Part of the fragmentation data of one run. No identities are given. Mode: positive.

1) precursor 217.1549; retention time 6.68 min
mz_values = [95.083, 95.089, 105.061, 119.085, 121.104, 129.065, 131.079, 133.093, 157.093, 159.105]
intensity_values = [61, 50, 73, 67, 50, 55, 52, 100, 68, 57]

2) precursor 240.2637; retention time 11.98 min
mz_values = [96.931, 96.937, 102.120, 103.130, 114.943, 131.952, 140.935, 141.932, 154.975, 170.021]
intensity_values = [26, 31, 100, 84, 30, 29, 36, 32, 40, 27]

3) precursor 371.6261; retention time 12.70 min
mz_values = [102.113, 102.120, 102.126, 102.132, 103.130, 109.096, 109.102, 109.109, 284.984, 299.059]
intensity_values = [48, 100, 93, 49, 32, 27, 39, 32, 25, 26]

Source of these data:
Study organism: Fungi
MS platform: micrOTOF
Preparation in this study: Crude extracts of fungal pure cultures analysed by UPLC-HR-ESI-MS/MS on a micrOTOF instrument.
Material: crude extract of pure culture
Method: UPLC-HR-ESI-MS/MS micrOTOF
Setting: root endosphere of plants, Europe
Project: Metabolomics-based chemotaxonomy of root endophytic fungi - UPLC-HR-ESI-MS/MS dataset
Keywords: Endophytes, Fungi
